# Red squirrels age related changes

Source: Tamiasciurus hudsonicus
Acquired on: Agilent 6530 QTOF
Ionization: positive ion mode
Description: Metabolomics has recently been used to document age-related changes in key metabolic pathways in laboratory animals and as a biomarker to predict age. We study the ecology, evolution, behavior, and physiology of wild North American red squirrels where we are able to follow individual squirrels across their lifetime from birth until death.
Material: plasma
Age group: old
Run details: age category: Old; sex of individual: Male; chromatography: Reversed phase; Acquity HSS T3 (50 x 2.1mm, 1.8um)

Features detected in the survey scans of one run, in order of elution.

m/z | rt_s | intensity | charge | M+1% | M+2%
174.112 | 125 | 1.0e4 | - | - | -
144.066 | 126 | 5.6e3 | - | - | -
293.243 | 127 | 3.9e3 | - | - | -
139.039 | 128 | 4.5e3 | - | - | -
169.047 | 129 | 9.6e3 | - | - | -
162.110 | 131 | 4.4e3 | - | - | -
158.153 | 135 | 5.2e3 | 1 | 15 | -
289.089 | 136 | 4.8e3 | - | - | -
101.060 | 138 | 3.0e3 | - | - | -
191.046 | 138 | 4.6e3 | - | - | -
82.989 | 138 | 3.9e3 | - | - | -
161.564 | 138 | 2.9e3 | - | - | -
169.061 | 139 | 5.1e3 | - | - | -
418.193 | 139 | 3.8e3 | 1 | 24 | -
151.096 | 140 | 4.2e3 | - | - | -
367.151 | 140 | 4.2e3 | 1 | 22 | -
247.128 | 143 | 2.9e3 | - | - | -
84.960 | 145 | 5.5e3 | - | - | -
141.959 | 146 | 1.7e4 | - | - | -
172.977 | 146 | 7.0e3 | - | - | -
144.102 | 147 | 5.2e3 | - | - | -
86.067 | 149 | 3.3e3 | - | - | -
381.093 | 150 | 4.3e3 | - | - | -
247.094 | 153 | 3.0e3 | - | - | -
103.023 | 154 | 8.9e3 | 1 | 11 | -
204.007 | 154 | 2.9e3 | - | - | -
331.131 | 154 | 4.8e3 | 1 | 26 | -
210.015 | 154 | 4.0e3 | 1 | 23 | -
273.196 | 154 | 3.3e3 | - | - | -
146.083 | 155 | 1.3e4 | 1 | 16 | -
534.166 | 155 | 5.3e3 | 1 | 36 | -
148.043 | 155 | 3.8e3 | - | - | -
107.017 | 155 | 3.4e3 | - | - | -
100.080 | 155 | 3.3e3 | - | - | -
298.080 | 156 | 4.6e3 | 1 | 16 | -
237.052 | 156 | 3.8e3 | - | - | -
239.046 | 157 | 5.4e3 | - | - | -
118.086 | 164 | 6.3e3 | - | - | -
207.032 | 164 | 4.1e3 | - | - | -
202.143 | 165 | 9.5e3 | - | - | -
230.095 | 165 | 5.8e3 | - | - | -
132.101 | 166 | 8.4e3 | - | - | -
86.097 | 167 | 3.9e3 | - | - | -
127.049 | 169 | 3.0e3 | - | - | -
260.093 | 170 | 4.5e3 | - | - | -
366.125 | 171 | 5.4e3 | - | - | -
158.003 | 171 | 4.8e3 | - | - | -
238.110 | 171 | 2.9e3 | - | - | -
137.047 | 171 | 2.9e3 | - | - | -
157.084 | 172 | 4.7e3 | - | - | -
250.095 | 173 | 3.0e3 | - | - | -
225.043 | 174 | 1.2e4 | - | - | -
193.017 | 174 | 3.0e3 | - | - | -
207.032 | 174 | 6.8e3 | - | - | -
135.012 | 174 | 6.7e3 | - | - | -
242.071 | 174 | 6.0e3 | - | - | -
471.061 | 174 | 4.7e3 | - | - | -
132.000 | 174 | 4.3e3 | - | - | -
199.107 | 177 | 4.0e3 | - | - | -
328.139 | 177 | 3.8e3 | 1 | 20 | -
221.092 | 178 | 6.4e3 | - | - | -
141.053 | 179 | 3.4e3 | - | - | -
207.088 | 179 | 1.7e4 | - | - | -
229.071 | 179 | 3.6e3 | - | - | -
204.080 | 180 | 3.1e3 | - | - | -
203.078 | 180 | 6.2e3 | - | - | -
222.091 | 181 | 2.9e3 | - | - | -
203.146 | 184 | 3.1e3 | - | - | -
614.326 | 184 | 9.8e3 | 1 | 30 | 8
282.120 | 185 | 3.1e3 | - | - | -
146.117 | 186 | 7.7e3 | - | - | -
382.180 | 189 | 1.1e4 | 1 | 21 | 8
97.969 | 189 | 3.1e3 | - | - | -
171.063 | 191 | 5.5e3 | - | - | -
158.009 | 192 | 4.2e3 | - | - | -
200.072 | 193 | 6.4e3 | - | - | -
141.959 | 194 | 1.8e4 | - | - | -
178.093 | 194 | 4.1e3 | - | - | -
146.117 | 195 | 5.2e3 | - | - | -
182.985 | 200 | 4.5e3 | - | - | -
461.212 | 203 | 8.2e3 | 1 | 22 | -
129.536 | 203 | 4.6e3 | - | - | -
150.051 | 203 | 3.1e3 | - | - | -
216.067 | 204 | 6.2e3 | - | - | -
142.965 | 206 | 2.9e3 | - | - | -
59.050 | 212 | 3.8e3 | - | - | -
100.112 | 213 | 5.4e3 | - | - | -
146.117 | 214 | 1.5e4 | - | - | -
129.055 | 216 | 7.3e3 | - | - | -
111.045 | 216 | 4.8e3 | 1 | 11 | -
311.162 | 216 | 3.8e3 | - | - | -
195.122 | 216 | 3.3e3 | - | - | -
255.134 | 217 | 4.5e3 | 1 | 19 | -
277.116 | 217 | 3.0e3 | - | - | -
237.123 | 218 | 4.4e3 | - | - | -
217.105 | 220 | 1.5e4 | - | - | -
399.213 | 220 | 4.8e3 | 1 | 24 | 38
413.178 | 221 | 1.2e4 | 1 | 21 | -
197.128 | 221 | 5.8e3 | 1 | 16 | -
170.060 | 221 | 2.9e3 | - | - | -
